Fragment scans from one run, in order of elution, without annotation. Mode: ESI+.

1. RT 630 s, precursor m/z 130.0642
mz,intensity
84.0919,100
85.1179,7
86.0839,13
86.9977,28
88.0849,10
112.1380,24

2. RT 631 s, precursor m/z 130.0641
mz,intensity
84.0696,100
85.0235,10
86.0969,9
87.0700,20
88.0655,12
97.0722,3
112.0513,23

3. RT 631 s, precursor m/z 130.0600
mz,intensity
58.0868,5
72.0288,5
85.1067,19
86.0748,44
87.0757,80
88.9742,3
97.1305,6
98.1060,22
101.0940,7
102.0539,100
103.0661,16

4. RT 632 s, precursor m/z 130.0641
mz,intensity
84.1129,100
85.0929,6
86.1203,10
87.0815,30
98.1345,11
101.1137,4
102.1368,28
113.0917,20

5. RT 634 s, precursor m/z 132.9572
mz,intensity
88.0829,9
89.0088,83
93.1095,4
101.0513,62
105.1346,100

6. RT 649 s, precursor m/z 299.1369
mz,intensity
198.1826,5
226.1780,7
238.1971,7
239.1770,12
240.1947,15
254.2416,16
255.2260,10
256.2232,6
257.1964,12
271.2369,100
272.2326,9
281.2689,6
282.2103,16
284.2310,27

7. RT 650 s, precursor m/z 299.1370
mz,intensity
198.1411,5
226.1891,9
238.2118,8
239.2167,13
240.2120,20
254.1996,18
255.2437,12
256.2161,6
257.2230,14
271.2269,100
272.2073,10
281.2734,7
282.2298,18
284.2207,27

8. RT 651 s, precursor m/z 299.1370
mz,intensity
198.0976,6
226.1429,11
238.1941,8
239.1451,15
240.1579,18
254.1766,16
255.1778,13
256.1840,6
257.1902,16
271.2040,100
272.2045,11
281.2042,7
282.1760,15
284.1551,27

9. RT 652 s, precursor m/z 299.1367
mz,intensity
226.1542,13
227.1731,6
238.1634,7
239.1758,16
240.1868,19
254.2090,19
255.2180,16
256.1858,7
257.2020,16
271.2100,100
272.1955,11
281.1954,9
282.1748,16
284.1867,31

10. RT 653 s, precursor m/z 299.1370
mz,intensity
212.1780,8
226.1529,13
238.2233,7
239.1832,17
240.1940,24
254.2468,15
255.2451,15
256.2502,8
257.2119,18
271.2364,100
272.2175,16
281.2579,9
282.2214,16
284.2184,29

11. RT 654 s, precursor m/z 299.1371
mz,intensity
212.1711,9
225.1710,7
226.1466,13
238.1938,7
239.1961,19
240.1726,21
254.2134,13
255.2168,19
257.1942,19
271.2252,100
272.2165,13
281.2160,9
282.2050,16
284.2067,25

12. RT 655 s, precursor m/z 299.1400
mz,intensity
212.1876,10
225.1699,10
226.1770,16
239.2147,20
240.1937,25
254.2318,17
255.2295,23
256.2239,9
257.2490,21
271.2362,100
272.2553,16
281.2465,10
282.2343,17
284.2173,26

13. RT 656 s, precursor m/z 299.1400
mz,intensity
212.0853,8
225.1448,7
226.1435,16
239.1455,24
240.1455,25
254.1924,16
255.2018,23
256.1902,9
257.1978,21
271.1933,100
272.1883,13
281.2072,11
282.1874,15
284.1836,27

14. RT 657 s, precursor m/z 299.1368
mz,intensity
212.1550,10
225.1803,9
226.1832,16
239.1900,22
240.2102,26
254.2234,13
255.2422,23
256.2390,8
257.2139,21
271.2451,100
272.2169,12
281.2220,13
282.2195,13
284.2091,27

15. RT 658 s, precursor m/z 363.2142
mz,intensity
121.1019,11
241.2344,6
249.2175,8
267.2570,25
269.2959,14
279.2665,8
281.2599,14
291.2621,17
297.2823,19
299.2953,6
309.2817,62
315.3170,8
327.2956,100
345.3287,53

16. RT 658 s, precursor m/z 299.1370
mz,intensity
212.1352,11
225.1670,10
226.1295,19
227.1502,11
239.1790,25
240.1733,28
254.1882,12
255.2201,24
257.1895,22
271.2085,100
272.2159,14
281.2197,18
282.1797,13
284.1941,27

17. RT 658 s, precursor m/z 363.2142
mz,intensity
121.0939,11
241.2209,8
249.2397,8
251.2203,8
267.2402,27
269.2458,13
279.1968,6
281.2335,15
291.2137,18
297.2702,20
309.2904,58
315.2723,7
327.2808,100
345.2598,54

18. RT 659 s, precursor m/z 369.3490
mz,intensity
135.1504,59
147.1361,57
161.1214,81
175.1768,46
189.1481,56
203.1547,52
215.2092,60
229.2118,39
233.2858,77
243.2498,100
257.2496,67
259.3176,78
273.3025,48
287.3495,70

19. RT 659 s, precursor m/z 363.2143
mz,intensity
121.0957,12
225.2263,7
241.2058,9
249.2489,8
251.2265,8
267.2680,28
269.2656,15
279.2927,8
281.2733,16
291.2730,21
297.2832,23
309.2813,66
327.3082,100
345.3031,60

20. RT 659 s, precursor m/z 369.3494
mz,intensity
135.1316,46
147.1376,48
149.1771,34
161.1469,69
175.1422,42
189.1577,54
203.1813,46
215.2011,43
233.2624,53
243.2725,100
257.3213,53
259.3029,64
273.3417,40
287.3548,62

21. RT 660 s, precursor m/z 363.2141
mz,intensity
121.1079,12
241.2849,9
249.2142,9
251.2640,8
267.2515,29
269.2527,14
279.2779,9
281.2668,15
291.2661,17
297.2740,23
309.3132,62
315.3070,11
327.2763,100
345.2922,62

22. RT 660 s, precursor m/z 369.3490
mz,intensity
135.1629,69
147.1687,66
149.1807,41
161.1571,89
175.1758,47
189.1791,58
203.1871,59
215.1982,54
233.2696,73
243.2856,100
257.3073,72
259.3186,75
273.3301,53
351.2861,41

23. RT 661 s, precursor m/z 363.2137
mz,intensity
121.1060,10
241.2057,7
249.2288,8
251.2468,8
267.2702,26
269.2839,13
279.2967,7
281.2658,14
291.2582,17
297.2885,21
309.2918,61
315.2926,7
327.3109,100
345.3455,56

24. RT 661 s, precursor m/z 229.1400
mz,intensity
129.0896,36
141.1026,3
147.0781,49
173.1395,7
183.1927,6
187.1248,10
193.1113,10
194.1303,8
197.1694,11
201.1299,10
211.1523,100
214.0192,5

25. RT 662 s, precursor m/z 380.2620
mz,intensity
121.0577,3
139.0095,9
153.0243,5
167.0480,30
181.0518,10
209.1099,19
210.0705,100
279.2229,26
280.2169,37
362.3225,3

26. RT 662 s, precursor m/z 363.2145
mz,intensity
121.1121,11
241.1869,7
249.2477,7
251.2292,7
267.2505,26
269.2852,15
279.2385,8
281.2812,16
291.2755,17
297.2777,22
299.2679,6
309.2967,58
327.2962,100
345.3018,53

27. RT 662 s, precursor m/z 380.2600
mz,intensity
138.9680,7
153.0049,4
167.0165,22
180.9962,9
209.0885,21
210.0493,100
279.2107,20
280.1747,26

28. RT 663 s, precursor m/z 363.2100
mz,intensity
121.1044,10
249.2692,7
251.1994,8
267.2757,28
269.2651,14
279.2495,8
281.2429,15
291.2738,18
297.2907,22
299.2653,7
309.3109,62
315.3082,8
327.3039,100
345.3071,57

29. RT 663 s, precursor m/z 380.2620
mz,intensity
139.0226,7
153.0639,5
167.0363,21
181.0639,9
209.0914,21
210.0727,100
279.2570,16
280.2327,24

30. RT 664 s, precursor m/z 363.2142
mz,intensity
121.1022,11
241.2250,8
249.2192,9
251.2205,9
267.2372,30
269.2541,13
279.2581,7
281.2580,17
291.2474,18
297.2693,21
309.2689,63
315.2827,7
327.2818,100
345.2631,58

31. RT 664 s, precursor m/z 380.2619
mz,intensity
138.9910,7
153.0689,6
167.0604,19
181.0584,11
209.1199,20
210.0652,100
279.2167,16
280.2087,21

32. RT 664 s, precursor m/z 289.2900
mz,intensity
106.1365,100
107.1081,8

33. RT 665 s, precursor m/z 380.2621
mz,intensity
138.9926,6
153.0060,5
167.0099,16
181.0385,11
209.0858,21
210.0597,100
279.1989,13
280.2026,19

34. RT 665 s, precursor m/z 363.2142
mz,intensity
121.0896,10
241.1794,8
249.2324,7
251.2097,9
267.2355,28
269.2438,14
279.2443,8
281.2310,14
291.2541,17
297.2541,22
309.2582,56
315.2660,6
327.2846,100
345.2860,56

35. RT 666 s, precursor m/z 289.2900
mz,intensity
88.1051,27
106.1134,100
107.0907,11
270.3381,26
271.3143,11

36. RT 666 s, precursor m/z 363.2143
mz,intensity
121.0820,11
241.2124,8
249.1906,8
251.1946,8
267.2633,28
269.2364,17
279.2032,8
281.2419,18
291.2634,18
297.2430,23
309.2727,66
315.2676,8
327.2893,100
345.2620,63

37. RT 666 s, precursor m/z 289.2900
mz,intensity
88.1138,31
102.1260,8
106.0965,100
107.0799,7
244.2898,5
270.3370,79
271.3413,16

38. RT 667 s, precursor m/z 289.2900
mz,intensity
107.1296,100
243.2549,4
257.0988,8

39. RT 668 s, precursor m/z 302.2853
mz,intensity
104.1281,16
131.1446,7
132.1491,47
155.1457,5
158.1560,4
173.1646,12
183.1775,23
201.2032,100
202.1696,37
220.2321,5
228.2560,8
240.2812,5
246.2838,18
285.2715,41

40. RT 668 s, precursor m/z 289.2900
mz,intensity
88.1298,18
102.1565,9
106.1371,46
244.3429,7
270.3828,100
271.3611,11

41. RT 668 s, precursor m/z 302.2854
mz,intensity
104.1222,14
115.1356,3
131.1500,6
132.1387,40
141.1746,3
150.1567,4
155.1474,5
173.1572,11
183.1915,22
201.1713,100
202.1964,36
219.2092,4
220.2015,4
285.2220,46

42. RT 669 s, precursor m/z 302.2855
mz,intensity
104.1108,13
132.1049,37
141.1032,4
155.1601,4
158.1523,3
159.1480,3
173.1552,13
183.1813,21
201.1552,100
202.1512,36
220.1729,3
228.2366,7
246.2622,15
285.2489,38

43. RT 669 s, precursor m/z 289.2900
mz,intensity
88.1193,100
89.0899,10
107.1156,22

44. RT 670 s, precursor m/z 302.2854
mz,intensity
104.0895,15
131.1207,8
132.1261,48
150.1477,5
155.1489,5
158.1497,6
173.1476,13
183.1503,22
201.1628,100
202.1635,41
220.1857,5
228.2243,9
246.2813,16
285.2621,24

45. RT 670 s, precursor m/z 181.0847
mz,intensity
93.1040,8
95.1157,8
107.1339,8
109.1235,5
121.1009,8
135.0885,21
137.0679,3
139.0344,45
149.1097,8
153.0687,92
163.0860,100
164.1429,3

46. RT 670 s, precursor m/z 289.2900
mz,intensity
171.1699,12
184.2246,68
188.2058,33
201.2541,70
220.1832,26
229.2809,70
233.2937,32
235.0543,12
243.2534,32
246.0268,52
247.3127,24
257.1210,100
261.3165,44
263.1095,16

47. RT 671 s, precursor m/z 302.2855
mz,intensity
103.1035,8
104.1147,20
131.0989,13
132.1079,66
155.1497,5
158.1600,8
173.1653,13
176.1763,6
183.1527,22
201.1611,100
202.1736,40
228.2669,9
246.3094,16
285.2553,18

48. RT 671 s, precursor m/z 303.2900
mz,intensity
132.1449,100
133.1171,8
150.1364,8
155.1773,5
158.1919,14
173.1803,13
176.1669,11
183.1706,22
184.1840,5
201.1671,93
202.1682,54
203.1452,5
228.2422,8
246.2635,16

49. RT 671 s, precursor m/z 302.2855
mz,intensity
103.0579,12
104.1014,26
131.1182,20
132.0933,82
150.1171,8
158.0870,11
173.1491,12
176.1702,9
183.1641,24
201.1209,100
202.1631,41
228.2220,8
246.2574,18
285.2458,16

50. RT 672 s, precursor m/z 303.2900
mz,intensity
103.1435,14
104.1357,35
131.1628,26
132.1379,100
133.1267,11
150.1412,9
158.1653,16
173.1483,12
176.1532,12
183.1837,17
201.1598,82
202.1562,49
228.2225,7
246.2482,14

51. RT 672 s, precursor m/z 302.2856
mz,intensity
103.1135,12
104.0980,30
131.0992,20
132.0988,90
150.1237,8
158.1477,14
173.1280,12
176.1407,8
183.1625,21
201.1253,100
202.1081,45
228.2225,10
246.2585,16
285.2289,14

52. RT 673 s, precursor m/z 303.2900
mz,intensity
104.1410,37
131.1607,27
132.1294,100
133.1205,10
150.1567,8
158.1722,16
173.1587,11
176.1718,12
183.1944,16
201.1908,76
202.1463,48
203.1212,6
228.2470,7
246.2765,13

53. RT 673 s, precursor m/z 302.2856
mz,intensity
103.0889,12
104.0950,34
131.1100,22
132.0840,94
150.0873,6
158.1389,15
173.1576,13
176.1147,11
183.1301,22
201.1560,100
202.1535,44
228.2323,10
246.2416,17
285.2427,12

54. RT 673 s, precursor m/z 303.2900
mz,intensity
103.1347,14
104.1131,35
131.1568,27
132.1181,100
133.1054,11
150.1207,8
158.1597,16
173.1656,9
176.1497,11
183.1338,15
201.1671,70
202.1468,45
228.2182,6
246.2594,10

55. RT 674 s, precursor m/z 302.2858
mz,intensity
104.1263,33
131.1182,24
132.1153,100
150.1199,6
158.1627,16
173.1602,11
176.1858,10
183.1609,22
201.1855,97
202.2091,41
220.2685,4
228.2694,9
246.2920,15
285.2612,11

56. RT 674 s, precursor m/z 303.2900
mz,intensity
132.1602,100
133.1340,9
150.1100,7
158.1927,16
159.1611,4
173.1867,9
176.1895,11
183.1513,15
184.1876,4
201.1774,69
202.1778,42
203.1665,5
228.2741,6
246.2834,11

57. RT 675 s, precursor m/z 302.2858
mz,intensity
103.0737,13
104.0755,30
131.0810,24
132.0869,100
150.0820,9
158.1455,16
173.1150,11
176.1877,13
183.1360,18
201.1240,93
202.1279,42
228.2312,8
246.2730,16
285.2220,8

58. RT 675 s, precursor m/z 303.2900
mz,intensity
132.1553,100
133.1273,9
150.1174,8
158.1723,18
159.1641,5
173.1567,9
176.1707,12
183.1634,14
184.1768,4
201.1635,63
202.1674,40
203.1606,5
228.2443,6
246.2785,12

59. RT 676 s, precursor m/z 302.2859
mz,intensity
103.0877,16
104.0793,35
131.1121,28
132.0913,100
150.0929,9
155.1333,4
158.1492,17
173.1227,8
176.1582,14
183.1624,17
201.1389,83
202.1596,41
228.2017,7
246.2358,12

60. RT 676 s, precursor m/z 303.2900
mz,intensity
104.1422,34
132.1466,100
133.1165,12
150.1192,8
158.1700,15
159.1706,5
173.2104,6
176.1880,11
183.1772,11
201.1807,47
202.1631,35
203.1681,5
228.2533,5
246.2825,9

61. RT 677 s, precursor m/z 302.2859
mz,intensity
103.1281,14
104.0905,33
131.1195,27
132.0844,100
150.1201,8
158.1349,14
173.1527,9
176.1362,13
183.1415,16
201.1578,71
202.1601,33
220.2430,4
228.2775,7
246.2868,13

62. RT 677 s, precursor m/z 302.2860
mz,intensity
103.1164,13
104.1232,37
131.1525,27
132.1285,100
150.1382,8
155.1955,4
158.1650,16
173.1129,8
176.1587,12
183.1240,15
201.1454,70
202.1622,34
228.2631,8
246.3016,13

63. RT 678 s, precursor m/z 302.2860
mz,intensity
90.0893,4
131.1577,28
132.1171,100
150.1524,10
155.1924,5
158.1837,18
173.1505,11
176.1699,13
183.2131,18
201.1959,83
202.1858,39
228.2788,9
246.3017,15
284.3415,8

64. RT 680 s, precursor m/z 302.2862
mz,intensity
103.0756,14
104.0864,34
131.0915,26
132.1040,93
158.1354,15
173.1007,12
176.1201,12
183.1248,23
201.1089,100
202.1149,49
214.2683,11
228.2335,10
246.2554,18
284.2815,10

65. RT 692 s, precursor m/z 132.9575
mz,intensity
87.0288,8
88.9476,92
90.0327,3
101.0307,100
105.0810,26

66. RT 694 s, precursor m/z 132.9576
mz,intensity
87.0523,9
88.0394,4
88.9961,91
90.0256,3
101.0054,100
105.0822,26

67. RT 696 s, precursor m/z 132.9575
mz,intensity
88.0681,4
88.9877,100
90.0374,4
101.0296,96

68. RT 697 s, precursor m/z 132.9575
mz,intensity
87.0846,8
88.0627,4
88.9880,93
89.9968,3
101.0197,100
105.0959,22
118.9490,3

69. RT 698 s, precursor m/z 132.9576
mz,intensity
89.0129,89
101.0169,100
105.1115,23

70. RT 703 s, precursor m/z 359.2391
mz,intensity
185.1085,19
285.1459,15
299.0393,100
302.3275,8
303.2442,9
309.3264,7
313.3117,19
314.2228,6
315.2469,16
323.3000,8
327.2733,35
329.1360,7
331.3561,11
341.2888,49

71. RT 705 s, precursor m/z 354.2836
mz,intensity
103.1205,100
175.1172,87
337.3550,22

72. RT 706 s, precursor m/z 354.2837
mz,intensity
103.1070,100
175.0720,86
337.1709,25

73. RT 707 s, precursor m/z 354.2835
mz,intensity
103.1147,100
175.1066,84
337.2039,26

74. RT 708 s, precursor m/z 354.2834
mz,intensity
103.1029,100
175.1127,88
337.2079,28

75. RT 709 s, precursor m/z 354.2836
mz,intensity
103.1008,100
175.1066,95
337.2112,27

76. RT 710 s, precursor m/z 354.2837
mz,intensity
103.0928,100
175.0851,89
337.2651,23

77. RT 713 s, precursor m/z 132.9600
mz,intensity
87.0614,5
88.9740,70
101.0271,100
105.1007,11

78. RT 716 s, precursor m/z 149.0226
mz,intensity
107.0426,10
116.9571,100
118.9581,17
121.0196,91
122.1392,3
130.1240,4
131.0543,9
132.1635,3
135.0317,4
144.9918,4

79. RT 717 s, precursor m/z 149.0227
mz,intensity
107.1108,14
116.9659,100
118.9553,16
121.0146,89
122.1129,8
131.1751,8
132.1013,7

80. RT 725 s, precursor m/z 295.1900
mz,intensity
183.0692,40
218.9518,5
232.9410,100
238.2664,5
249.2638,5
250.2376,5
251.2545,11
252.2591,5
259.1248,5
263.3033,28
264.2356,6
265.1740,11
267.2993,5
277.3298,35

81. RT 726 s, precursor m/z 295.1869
mz,intensity
183.0450,58
197.1235,4
232.8947,100
235.2379,4
249.1686,5
251.1555,12
252.2249,5
258.8606,5
263.2937,26
264.2522,6
265.0873,7
267.0905,9
277.3060,31
279.2872,5

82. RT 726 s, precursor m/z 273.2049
mz,intensity
129.1094,6
143.0923,74
161.0475,100
215.1538,4
228.1631,3
229.1519,3
230.1835,3
241.1599,19

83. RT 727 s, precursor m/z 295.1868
mz,intensity
161.1882,4
183.0426,75
218.9640,4
223.1367,5
232.9161,100
233.8821,9
251.1484,5
252.2238,5
259.1205,5
263.3049,38
264.1824,9
265.1896,11
277.3085,40
280.2843,5

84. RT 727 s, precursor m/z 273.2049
mz,intensity
111.0907,4
129.0540,7
143.0820,76
161.0881,100
227.1593,3
228.2049,4
229.1449,3
241.1916,16

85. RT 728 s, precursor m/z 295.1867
mz,intensity
183.0521,65
219.0318,5
232.9071,100
237.1576,4
238.2646,6
245.3010,8
251.1818,11
252.2426,4
253.2294,4
263.2318,32
264.1746,6
265.1922,14
267.3016,5
277.3089,27

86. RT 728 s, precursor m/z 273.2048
mz,intensity
111.0646,6
129.0457,7
143.0458,75
161.0835,100
215.1715,4
228.1635,4
229.1194,3
230.1462,3
241.1844,16

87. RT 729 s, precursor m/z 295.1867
mz,intensity
183.0587,57
199.2542,5
218.9918,3
225.2764,3
232.9122,100
234.0233,10
251.1582,11
252.2896,6
265.1993,10
266.2403,4
267.2995,4
280.3456,6

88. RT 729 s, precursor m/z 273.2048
mz,intensity
129.1224,8
143.0954,73
161.0893,100
215.1896,3
227.1582,4
228.1910,4
229.1836,5
230.2374,4
241.1995,18

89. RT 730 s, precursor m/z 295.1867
mz,intensity
183.0614,38
232.9031,100
233.9403,7
238.2577,7
250.2124,4
251.1875,7
259.1460,6
263.2956,25
264.3038,6
265.1324,12
267.2179,7
277.3016,38
278.2491,5
280.1851,5

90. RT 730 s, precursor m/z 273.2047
mz,intensity
129.1581,5
143.0900,72
161.0648,100
215.1971,5
216.2400,3
228.2761,6
230.2268,6
241.2505,19

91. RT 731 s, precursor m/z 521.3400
mz,intensity
502.5829,100
503.4215,81
504.2513,4

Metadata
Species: Homo sapiens
Mass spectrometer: LTQ Orbitrap Velos (Thermo Scientific)
This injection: material: maternal plasma
Dataset: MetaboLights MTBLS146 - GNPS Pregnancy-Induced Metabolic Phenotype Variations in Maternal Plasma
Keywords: Homo sapiens
Repository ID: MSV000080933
